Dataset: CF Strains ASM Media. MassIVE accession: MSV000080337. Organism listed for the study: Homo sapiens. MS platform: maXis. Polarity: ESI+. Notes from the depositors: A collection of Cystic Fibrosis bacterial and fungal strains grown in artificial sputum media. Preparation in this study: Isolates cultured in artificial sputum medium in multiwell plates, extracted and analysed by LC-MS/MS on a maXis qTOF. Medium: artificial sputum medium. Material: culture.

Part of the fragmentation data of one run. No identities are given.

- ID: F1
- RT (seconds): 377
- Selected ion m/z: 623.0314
m/z (Th), relative abundance
165.946, 9
171.083, 10
207.990, 11
229.990, 10
256.720, 10
269.941, 14
270.984, 14
278.029, 10
287.946, 13
289.942, 14
291.938, 13
310.999, 10
331.959, 25
352.942, 16
371.966, 9
413.975, 30
414.061, 10
415.974, 26
455.986, 31
457.984, 16
476.001, 10
477.002, 13
477.990, 31
479.007, 11
540.006, 76
541.008, 17
558.020, 29
623.030, 100

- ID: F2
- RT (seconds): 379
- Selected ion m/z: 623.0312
m/z (Th), relative abundance
187.105, 11
204.981, 9
206.963, 9
212.272, 9
270.933, 11
272.199, 19
289.955, 16
290.949, 9
295.183, 9
329.954, 16
331.948, 11
333.945, 9
335.255, 14
373.964, 9
393.970, 19
415.969, 12
436.798, 9
455.989, 26
457.976, 11
475.991, 17
476.766, 9
477.987, 38
478.961, 14
478.994, 12
540.007, 98
541.003, 11
558.020, 27
623.032, 100

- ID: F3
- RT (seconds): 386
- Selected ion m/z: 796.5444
m/z (Th), relative abundance
117.086, 37
151.033, 23
209.093, 20
264.265, 17
268.095, 16
328.209, 16
340.285, 13
345.028, 26
372.175, 18
394.300, 17
407.201, 16
410.919, 12
438.203, 12
458.008, 15
463.089, 12
537.521, 13
563.753, 12
564.008, 17
594.248, 19
628.901, 14
628.991, 16
641.018, 19
666.984, 20
686.056, 13
732.780, 15
759.406, 12
793.491, 12
796.549, 100

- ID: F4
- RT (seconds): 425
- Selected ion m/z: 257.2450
m/z (Th), relative abundance
84.940, 11
98.969, 14
105.032, 14
107.093, 10
109.098, 15
119.083, 11
131.006, 16
132.919, 9
133.055, 7
146.060, 13
147.066, 25
147.091, 17
149.014, 15
162.900, 5
175.062, 100
175.822, 5
176.070, 10
187.050, 15
187.075, 10
188.071, 26
188.128, 17
189.076, 10
198.934, 7
202.084, 12
240.129, 8

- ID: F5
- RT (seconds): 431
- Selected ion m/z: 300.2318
m/z (Th), relative abundance
59.896, 5
102.090, 7
105.070, 5
113.060, 8
115.059, 6
124.118, 7
130.063, 5
136.064, 9
146.061, 10
159.069, 36
160.074, 9
161.078, 7
172.076, 23
173.080, 16
184.076, 25
185.080, 14
186.090, 19
189.073, 6
205.071, 6
214.115, 5
228.143, 7
236.199, 6
237.172, 5
247.085, 5
249.936, 5
283.270, 6
298.217, 10
300.232, 100

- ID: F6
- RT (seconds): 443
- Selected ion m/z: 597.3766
m/z (Th), relative abundance
155.075, 4
187.148, 3
214.992, 4
250.235, 5
275.122, 4
281.226, 3
284.160, 4
288.202, 3
299.127, 3
299.189, 4
301.141, 38
302.140, 6
307.832, 4
317.209, 5
319.224, 100
320.225, 18
320.271, 4
321.234, 7
330.247, 4
341.210, 3
343.170, 5
393.140, 4
404.234, 3
411.121, 4
471.296, 4
545.120, 4
551.380, 3
595.380, 26

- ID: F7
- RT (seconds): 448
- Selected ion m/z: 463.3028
m/z (Th), relative abundance
76.004, 6
111.042, 7
127.039, 6
164.933, 15
184.074, 13
184.984, 12
191.065, 8
199.083, 5
207.051, 19
208.005, 8
215.085, 12
254.837, 11
270.235, 10
278.254, 7
285.187, 12
296.191, 7
298.182, 15
300.975, 5
335.189, 8
337.164, 13
340.197, 6
362.279, 7
369.076, 6
371.210, 10
421.194, 7
438.261, 6
460.304, 6
463.300, 100

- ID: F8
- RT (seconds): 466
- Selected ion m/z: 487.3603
m/z (Th), relative abundance
82.067, 13
115.968, 10
141.090, 11
142.945, 10
144.102, 9
149.133, 16
150.013, 10
167.103, 8
247.044, 10
279.246, 10
282.274, 11
296.136, 10
296.198, 12
316.974, 9
343.218, 9
349.046, 7
367.039, 11
369.091, 10
371.034, 16
373.227, 13
374.988, 11
387.200, 8
442.328, 8
445.348, 15
451.227, 10
469.296, 8
470.347, 8
487.359, 100

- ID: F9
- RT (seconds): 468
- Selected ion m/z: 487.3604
m/z (Th), relative abundance
120.081, 10
142.955, 13
166.066, 13
172.869, 10
175.208, 9
177.089, 7
188.939, 9
206.014, 8
209.156, 7
232.014, 8
242.290, 9
267.136, 8
276.995, 9
292.226, 11
295.217, 7
299.055, 7
313.178, 7
315.175, 14
332.252, 13
340.315, 9
343.233, 9
352.263, 12
423.322, 7
443.311, 10
450.210, 7
472.341, 7
483.050, 10
487.361, 100

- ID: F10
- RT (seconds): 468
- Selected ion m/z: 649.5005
m/z (Th), relative abundance
113.136, 4
145.848, 4
184.080, 4
193.865, 5
264.267, 9
278.035, 5
287.963, 5
293.178, 4
308.160, 4
319.141, 5
319.197, 5
319.223, 8
320.225, 5
321.137, 5
321.240, 100
321.282, 8
322.242, 38
322.312, 6
322.998, 5
323.243, 10
351.096, 5
351.155, 4
351.252, 17
352.249, 8
366.377, 5
406.299, 5
570.010, 5
647.429, 4

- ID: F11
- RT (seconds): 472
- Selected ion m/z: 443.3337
m/z (Th), relative abundance
90.967, 12
135.078, 11
137.128, 13
139.109, 10
142.950, 12
175.806, 13
211.994, 15
237.993, 12
253.196, 14
260.107, 16
266.276, 13
273.999, 10
283.256, 18
284.265, 11
301.296, 14
321.239, 12
325.331, 12
336.118, 11
336.902, 10
340.327, 11
340.803, 10
341.327, 25
366.308, 10
396.304, 10
399.234, 10
440.393, 10
441.403, 11
443.333, 100

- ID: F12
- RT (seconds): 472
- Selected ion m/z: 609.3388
m/z (Th), relative abundance
95.092, 9
104.109, 8
204.923, 10
208.094, 9
221.085, 7
267.266, 9
296.253, 8
311.154, 8
311.260, 10
321.247, 7
333.172, 9
344.217, 8
351.245, 8
373.204, 9
394.020, 8
401.302, 8
416.284, 7
425.403, 8
426.391, 9
433.315, 9
436.295, 9
441.421, 10
466.367, 8
467.377, 8
606.422, 9
606.542, 9
607.198, 9
609.342, 100

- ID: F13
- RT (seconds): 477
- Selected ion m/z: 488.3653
m/z (Th), relative abundance
131.001, 19
164.092, 16
171.011, 16
194.075, 13
207.105, 13
233.154, 15
250.182, 16
270.199, 14
281.239, 12
292.923, 19
321.121, 11
321.235, 14
336.147, 15
344.349, 21
371.164, 11
372.164, 9
391.231, 13
395.232, 19
395.284, 17
396.169, 15
430.992, 14
449.266, 18
468.413, 16
485.202, 19
485.386, 20
485.780, 16
486.420, 14
488.363, 100

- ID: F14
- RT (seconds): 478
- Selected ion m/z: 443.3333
m/z (Th), relative abundance
86.097, 11
92.043, 9
95.083, 11
124.121, 9
135.078, 9
137.074, 12
155.013, 7
168.062, 8
173.172, 7
177.129, 9
182.022, 9
210.097, 7
211.107, 8
215.158, 5
231.073, 7
254.958, 7
283.274, 3
297.177, 6
305.076, 6
316.157, 6
331.368, 7
333.731, 5
335.135, 4
340.326, 5
360.035, 7
370.176, 7
391.321, 5
443.333, 100

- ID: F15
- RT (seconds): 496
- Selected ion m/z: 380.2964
m/z (Th), relative abundance
84.078, 11
95.087, 15
107.089, 14
119.090, 11
129.054, 12
133.098, 12
143.097, 13
159.065, 13
172.075, 45
173.080, 13
176.064, 14
176.983, 11
182.087, 11
184.072, 26
186.089, 11
195.087, 11
205.074, 13
211.141, 14
214.122, 20
224.164, 10
270.182, 11
271.183, 11
280.293, 11
284.204, 14
285.209, 13
359.338, 11
364.310, 12
380.297, 100

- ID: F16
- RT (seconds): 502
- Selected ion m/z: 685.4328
m/z (Th), relative abundance
353.266, 100
353.314, 4
354.271, 22
685.437, 12

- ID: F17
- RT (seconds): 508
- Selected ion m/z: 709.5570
m/z (Th), relative abundance
105.115, 3
184.075, 3
270.944, 3
353.267, 100
353.696, 3
354.267, 27
355.268, 4
379.281, 88
380.282, 15
381.288, 3

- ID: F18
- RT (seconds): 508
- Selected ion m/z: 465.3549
m/z (Th), relative abundance
89.058, 18
102.093, 23
107.085, 8
116.066, 12
151.986, 14
163.070, 9
175.124, 16
186.143, 8
186.952, 13
190.055, 8
193.093, 11
233.121, 8
255.320, 11
273.010, 9
279.110, 11
283.779, 8
295.692, 10
311.294, 22
353.250, 16
354.231, 7
368.353, 33
376.167, 10
379.296, 7
399.357, 7
404.302, 8
419.429, 10
424.804, 13
465.353, 100

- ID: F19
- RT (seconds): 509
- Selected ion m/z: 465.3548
m/z (Th), relative abundance
98.973, 10
102.091, 23
133.082, 9
160.952, 9
167.131, 12
171.117, 9
184.944, 8
185.133, 9
195.134, 7
206.191, 9
221.118, 9
227.090, 10
295.364, 8
300.114, 10
311.295, 14
328.324, 10
335.146, 8
349.221, 8
353.228, 8
353.267, 8
361.266, 10
367.382, 7
368.348, 30
369.359, 8
423.171, 8
430.337, 8
463.372, 12
465.354, 100

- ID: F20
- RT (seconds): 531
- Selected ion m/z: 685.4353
m/z (Th), relative abundance
81.068, 24
121.105, 11
135.117, 11
184.075, 27
226.067, 12
237.144, 14
251.164, 10
259.239, 12
260.167, 12
265.275, 13
300.156, 11
303.104, 16
313.202, 11
325.331, 11
339.285, 10
344.043, 13
351.163, 18
358.156, 11
389.295, 10
405.340, 14
511.892, 13
536.434, 12
547.471, 23
553.352, 10
557.113, 12
563.513, 10
652.717, 15
685.436, 100

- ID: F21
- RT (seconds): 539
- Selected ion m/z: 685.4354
m/z (Th), relative abundance
87.042, 9
149.043, 7
177.113, 12
228.194, 7
229.219, 8
259.210, 8
301.203, 9
328.234, 7
353.281, 8
424.308, 9
497.255, 9
500.292, 9
516.282, 9
521.448, 7
523.475, 7
529.226, 9
549.468, 8
552.330, 8
582.737, 8
589.484, 8
593.395, 7
608.390, 7
608.452, 10
609.394, 13
662.458, 7
683.509, 8
683.637, 11
685.433, 100

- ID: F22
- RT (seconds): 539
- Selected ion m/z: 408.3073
m/z (Th), relative abundance
108.044, 56
133.103, 89
136.073, 71
140.145, 76
147.113, 65
150.091, 75
152.089, 47
182.083, 51
183.090, 57
184.074, 65
195.101, 63
199.195, 47
203.114, 78
209.101, 54
219.869, 46
250.178, 72
251.185, 60
264.268, 75
265.278, 70
267.117, 75
277.160, 52
283.261, 62
330.793, 100
349.265, 47
365.301, 54
377.830, 51
391.258, 57
406.351, 54

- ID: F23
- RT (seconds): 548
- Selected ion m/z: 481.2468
m/z (Th), relative abundance
108.050, 13
109.104, 14
128.991, 16
149.028, 16
159.111, 11
190.157, 11
191.178, 12
200.201, 12
202.143, 16
223.950, 12
227.138, 12
235.064, 11
235.091, 13
293.086, 12
294.087, 16
309.257, 11
326.332, 11
328.688, 11
350.139, 13
405.205, 11
409.305, 14
425.185, 12
426.185, 13
456.296, 13
461.273, 14
464.262, 13
479.326, 11
481.247, 100

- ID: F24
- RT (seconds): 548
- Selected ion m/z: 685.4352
m/z (Th), relative abundance
81.031, 16
117.089, 25
118.096, 17
134.086, 14
136.085, 17
157.122, 18
175.132, 17
175.158, 14
184.076, 13
198.072, 16
215.164, 13
227.171, 15
291.098, 14
292.202, 14
324.296, 16
331.241, 15
338.282, 15
349.265, 15
369.148, 15
371.244, 18
387.219, 14
411.408, 14
429.273, 16
456.308, 16
505.342, 17
564.492, 14
607.061, 18
685.432, 100

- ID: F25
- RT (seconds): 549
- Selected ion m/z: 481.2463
m/z (Th), relative abundance
91.054, 6
123.082, 5
135.115, 9
140.060, 6
143.087, 9
152.981, 7
182.973, 7
183.024, 6
193.098, 7
195.120, 5
201.051, 6
228.233, 7
235.046, 10
235.238, 9
242.284, 8
264.171, 7
275.084, 7
289.165, 8
293.081, 8
301.213, 6
331.306, 7
385.667, 6
405.200, 7
418.058, 6
425.193, 11
426.194, 6
465.342, 7
481.250, 100

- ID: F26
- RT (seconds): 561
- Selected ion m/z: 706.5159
m/z (Th), relative abundance
101.093, 13
108.085, 12
117.091, 35
118.088, 11
132.132, 15
137.105, 13
146.108, 15
175.131, 36
177.121, 12
183.888, 11
184.074, 100
184.107, 12
185.076, 12
233.172, 22
264.091, 12
292.212, 11
409.277, 11
468.877, 11
471.727, 11
484.361, 12
563.506, 49
564.497, 14
565.165, 11
565.505, 25
605.560, 22
703.572, 13
704.573, 15
704.627, 13

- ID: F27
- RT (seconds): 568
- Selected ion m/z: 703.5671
m/z (Th), relative abundance
73.877, 6
104.109, 6
109.101, 6
115.072, 5
117.096, 6
155.013, 8
175.131, 6
184.073, 100
184.892, 6
194.998, 6
222.201, 6
268.255, 6
315.899, 6
325.302, 6
374.345, 5
394.320, 5
429.269, 5
447.195, 6
496.347, 6
540.479, 6
551.301, 5
561.488, 8
563.505, 26
564.502, 12
605.546, 10
685.499, 5
700.460, 8
700.515, 5

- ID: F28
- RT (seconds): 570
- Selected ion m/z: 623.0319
m/z (Th), relative abundance
206.974, 23
227.960, 17
247.939, 16
248.922, 16
264.269, 70
292.923, 18
308.949, 20
311.940, 16
325.306, 16
331.956, 29
332.938, 25
334.229, 18
349.977, 17
354.097, 17
354.939, 30
371.970, 18
372.110, 18
393.972, 26
395.961, 20
413.980, 16
415.972, 39
477.987, 38
540.005, 100
541.023, 20
558.020, 26
558.110, 23
590.281, 18
623.029, 93

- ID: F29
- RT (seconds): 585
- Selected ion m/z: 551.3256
m/z (Th), relative abundance
87.040, 5
95.089, 6
109.100, 5
133.087, 5
142.938, 6
150.059, 4
185.114, 4
191.109, 4
198.212, 4
252.075, 6
252.269, 5
264.269, 21
265.266, 4
269.294, 4
282.280, 4
283.280, 5
286.171, 4
333.158, 5
363.169, 4
383.119, 4
401.266, 5
426.247, 4
485.298, 4
489.428, 5
522.157, 5
547.224, 5
547.434, 5
551.327, 100

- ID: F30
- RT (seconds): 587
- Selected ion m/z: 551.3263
m/z (Th), relative abundance
95.089, 10
109.108, 11
120.049, 9
121.964, 9
125.086, 9
133.082, 12
179.105, 8
200.164, 15
244.138, 10
250.248, 10
252.270, 21
262.269, 13
264.240, 13
264.267, 49
265.274, 26
278.251, 16
278.294, 9
282.281, 10
309.121, 9
384.334, 8
384.736, 11
417.234, 8
434.246, 9
442.320, 8
447.384, 13
451.307, 9
549.403, 8
551.323, 100

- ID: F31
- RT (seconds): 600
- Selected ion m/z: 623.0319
m/z (Th), relative abundance
100.981, 15
242.185, 17
264.269, 17
266.289, 14
269.944, 15
285.949, 15
290.922, 14
331.958, 18
393.979, 18
413.985, 20
414.032, 16
415.971, 20
416.357, 16
456.999, 20
457.974, 21
463.543, 14
475.992, 18
477.992, 21
479.004, 15
505.213, 16
535.969, 15
540.005, 100
541.010, 28
558.016, 73
602.007, 16
607.614, 15
620.822, 19
623.032, 83

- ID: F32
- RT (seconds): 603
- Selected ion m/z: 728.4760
m/z (Th), relative abundance
87.044, 34
91.944, 16
133.091, 19
155.006, 15
176.133, 15
184.073, 100
200.121, 29
201.125, 18
203.125, 29
205.116, 15
229.143, 20
229.180, 19
233.176, 20
261.163, 16
311.330, 16
589.518, 22
589.574, 17
591.538, 44
649.451, 18
667.472, 20
685.427, 56
686.436, 34
705.432, 18
725.020, 16
725.502, 16
725.559, 16
726.535, 16
728.474, 22

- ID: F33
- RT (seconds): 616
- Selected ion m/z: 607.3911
m/z (Th), relative abundance
133.089, 12
149.019, 11
156.112, 12
176.138, 12
193.115, 14
207.108, 16
225.114, 11
266.289, 11
292.209, 11
327.331, 12
342.206, 11
361.186, 11
385.461, 11
417.015, 11
439.203, 11
440.282, 12
479.317, 12
495.265, 100
495.325, 21
496.266, 39
551.329, 27
552.339, 20
553.344, 13
563.423, 11
565.326, 11
604.394, 12
605.438, 19
607.398, 16

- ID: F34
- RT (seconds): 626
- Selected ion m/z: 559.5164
m/z (Th), relative abundance
87.045, 8
97.102, 8
113.096, 9
113.129, 8
117.092, 8
120.081, 7
134.105, 8
165.179, 8
184.072, 8
233.151, 6
235.168, 7
307.106, 6
310.314, 7
317.133, 8
347.199, 9
363.179, 10
414.206, 8
419.307, 10
429.241, 6
513.603, 7
515.313, 11
515.465, 8
516.327, 7
518.996, 6
530.430, 8
543.409, 7
556.586, 9
559.518, 100

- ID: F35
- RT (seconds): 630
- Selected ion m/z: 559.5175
m/z (Th), relative abundance
97.060, 3
98.103, 4
184.072, 2
186.882, 3
252.050, 4
254.279, 3
257.303, 3
258.104, 2
269.249, 3
288.189, 2
311.298, 4
339.307, 2
341.306, 3
345.986, 4
357.727, 3
373.243, 3
404.314, 3
408.823, 3
508.507, 3
516.315, 3
517.396, 3
522.398, 2
531.510, 3
540.512, 3
541.261, 3
557.431, 3
557.587, 3
559.517, 100

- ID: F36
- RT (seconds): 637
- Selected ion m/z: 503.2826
m/z (Th), relative abundance
109.115, 8
121.059, 12
135.112, 17
170.914, 8
193.087, 10
228.990, 18
231.125, 11
270.993, 14
277.296, 14
303.197, 12
312.024, 10
331.158, 14
349.184, 10
354.209, 15
357.197, 12
384.353, 9
424.816, 8
454.395, 9
456.342, 10
457.269, 19
458.291, 21
460.206, 11
460.363, 13
477.000, 15
483.329, 12
500.265, 14
501.507, 9
503.277, 100

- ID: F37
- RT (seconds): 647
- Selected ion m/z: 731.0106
m/z (Th), relative abundance
86.098, 17
87.043, 13
157.125, 19
158.123, 15
175.129, 14
177.118, 25
184.073, 100
200.122, 11
203.091, 12
203.129, 16
206.138, 16
215.159, 19
239.095, 13
273.197, 11
293.197, 12
354.228, 11
374.338, 12
429.280, 13
589.530, 16
591.540, 29
592.542, 15
592.660, 13
593.539, 25
605.529, 11
615.492, 19
616.496, 17
686.430, 13
692.083, 12

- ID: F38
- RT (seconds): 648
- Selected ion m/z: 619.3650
m/z (Th), relative abundance
95.087, 26
105.066, 22
164.008, 22
197.924, 21
264.268, 39
283.283, 23
289.175, 22
289.933, 21
293.236, 23
301.203, 22
310.993, 32
331.938, 21
332.951, 21
346.759, 21
352.005, 21
365.175, 21
393.971, 32
475.989, 39
477.993, 51
504.320, 22
511.245, 21
521.598, 21
540.012, 64
552.352, 21
560.510, 26
561.518, 21
573.360, 33
619.370, 100

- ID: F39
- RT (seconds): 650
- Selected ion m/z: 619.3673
m/z (Th), relative abundance
169.209, 14
192.974, 15
226.952, 16
264.217, 15
264.269, 32
265.275, 14
279.156, 15
316.939, 17
338.345, 28
380.319, 15
381.401, 19
385.773, 16
431.372, 16
432.252, 14
519.336, 14
523.748, 16
533.717, 14
540.014, 23
559.512, 16
601.656, 17
602.227, 14
602.590, 30
610.921, 17
615.637, 15
616.568, 33
617.425, 15
617.495, 16
619.370, 100

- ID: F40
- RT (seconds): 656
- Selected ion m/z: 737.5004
m/z (Th), relative abundance
69.917, 9
86.097, 13
164.007, 28
167.141, 10
179.106, 9
184.073, 100
184.112, 9
185.080, 17
186.079, 13
207.149, 10
259.162, 9
313.181, 10
381.308, 9
507.284, 10
567.323, 12
568.323, 11
576.507, 10
598.506, 9
613.406, 11
619.556, 10
623.385, 16
624.381, 11
679.449, 11
680.455, 10
734.580, 11
735.444, 25
735.593, 10
737.499, 13

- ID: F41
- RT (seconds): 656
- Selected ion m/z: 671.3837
m/z (Th), relative abundance
82.943, 15
87.041, 19
124.114, 13
165.130, 18
191.129, 13
193.104, 19
203.117, 14
247.001, 13
272.160, 16
313.266, 17
331.948, 13
392.251, 16
395.403, 12
427.369, 13
495.441, 12
515.339, 16
549.506, 18
553.390, 13
554.480, 16
562.235, 13
570.139, 13
577.528, 14
615.558, 12
655.056, 13
667.549, 13
667.709, 15
669.410, 15
671.382, 100

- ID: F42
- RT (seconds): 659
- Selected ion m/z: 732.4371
m/z (Th), relative abundance
75.009, 7
86.098, 7
87.042, 7
92.060, 8
109.104, 9
136.041, 6
167.146, 6
177.118, 7
184.073, 100
185.075, 13
219.186, 7
322.316, 8
325.930, 8
327.295, 7
428.265, 10
497.269, 7
506.290, 7
526.267, 11
528.289, 7
591.525, 10
591.540, 12
633.476, 7
676.370, 7
677.372, 8
686.859, 7
729.539, 7
729.614, 7
732.439, 58

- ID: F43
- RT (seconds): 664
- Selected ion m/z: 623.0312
m/z (Th), relative abundance
92.062, 25
123.997, 25
126.126, 23
131.090, 23
149.135, 24
186.160, 25
226.937, 31
268.304, 26
268.952, 22
272.012, 23
311.284, 23
338.337, 23
379.002, 22
393.953, 24
412.977, 23
433.878, 23
455.984, 31
475.988, 33
477.994, 57
497.274, 25
540.009, 100
558.021, 25
620.369, 25
620.540, 23
620.602, 31
621.366, 36
621.389, 28
623.029, 33

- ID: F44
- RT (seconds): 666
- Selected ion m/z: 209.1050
m/z (Th), relative abundance
83.060, 12
120.075, 6
124.089, 18
147.907, 11
150.067, 100
151.064, 13
152.072, 5
168.069, 12

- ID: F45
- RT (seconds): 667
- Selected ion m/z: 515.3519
m/z (Th), relative abundance
85.098, 12
87.042, 14
116.072, 11
122.059, 11
125.095, 16
137.135, 15
140.041, 13
147.110, 11
177.108, 11
200.133, 11
232.120, 15
242.281, 11
243.139, 12
256.263, 11
258.890, 11
282.979, 13
283.262, 17
291.194, 11
315.203, 11
336.812, 12
411.266, 14
413.288, 11
427.319, 12
469.315, 18
471.325, 12
513.417, 24
513.524, 32
515.353, 100

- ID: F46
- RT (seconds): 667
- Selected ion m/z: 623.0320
m/z (Th), relative abundance
117.090, 14
154.124, 13
169.926, 14
204.070, 16
241.185, 14
252.170, 11
264.267, 13
282.227, 11
293.066, 19
319.193, 15
337.179, 14
353.951, 12
392.219, 13
417.238, 15
499.999, 11
527.047, 13
540.008, 19
551.259, 12
556.133, 11
573.023, 16
573.551, 15
619.367, 42
619.399, 15
619.601, 20
620.060, 11
620.408, 20
621.461, 14
623.027, 100

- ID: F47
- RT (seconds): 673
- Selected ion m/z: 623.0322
m/z (Th), relative abundance
107.086, 35
113.062, 32
115.077, 34
121.103, 36
123.999, 32
206.985, 30
227.999, 30
229.987, 35
264.263, 29
264.304, 31
271.966, 32
287.950, 28
289.974, 28
352.931, 29
413.978, 51
416.994, 27
455.977, 41
457.979, 28
475.991, 39
477.991, 45
478.021, 34
516.350, 33
540.004, 41
558.015, 30
598.223, 27
619.359, 37
620.368, 66
623.029, 100

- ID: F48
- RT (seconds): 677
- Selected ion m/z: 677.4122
m/z (Th), relative abundance
87.045, 14
97.072, 12
111.115, 14
149.133, 13
155.103, 14
156.985, 14
171.128, 15
181.050, 13
292.298, 25
311.291, 11
326.318, 13
343.122, 12
418.998, 14
420.248, 13
427.344, 13
478.335, 17
482.142, 13
495.272, 12
509.248, 12
512.275, 13
552.338, 14
567.332, 16
578.642, 12
615.507, 13
616.526, 14
631.462, 15
675.626, 15
677.410, 100

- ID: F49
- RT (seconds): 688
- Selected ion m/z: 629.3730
m/z (Th), relative abundance
106.964, 8
149.128, 7
166.084, 11
178.165, 8
181.082, 8
181.123, 7
215.129, 9
230.210, 7
253.266, 8
271.192, 10
283.265, 8
299.189, 8
313.206, 8
317.208, 8
352.225, 9
399.325, 9
438.899, 8
441.213, 18
443.060, 9
449.759, 8
553.320, 9
573.518, 7
574.480, 9
584.179, 11
609.405, 10
612.584, 8
626.303, 12
629.371, 100

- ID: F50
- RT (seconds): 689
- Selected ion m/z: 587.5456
m/z (Th), relative abundance
162.054, 29
204.138, 21
206.888, 21
227.081, 17
239.154, 27
256.908, 19
286.074, 31
287.171, 25
327.353, 18
337.965, 14
341.188, 26
363.162, 15
444.011, 17
486.219, 17
498.471, 17
545.339, 15
545.432, 18
550.490, 20
560.497, 15
571.568, 14
572.510, 17
584.500, 15
584.610, 17
585.371, 20
585.433, 16
585.496, 15
585.578, 14
587.544, 100

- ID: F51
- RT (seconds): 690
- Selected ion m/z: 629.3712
m/z (Th), relative abundance
99.915, 6
117.094, 7
149.045, 5
193.126, 6
213.107, 8
247.000, 8
265.161, 6
274.144, 7
296.208, 7
311.179, 8
321.866, 8
371.259, 6
373.246, 6
404.401, 7
457.204, 7
467.802, 5
475.352, 7
497.277, 9
514.756, 8
515.329, 6
538.337, 6
571.534, 6
589.972, 7
612.135, 7
625.610, 7
627.441, 6
627.760, 9
629.373, 100
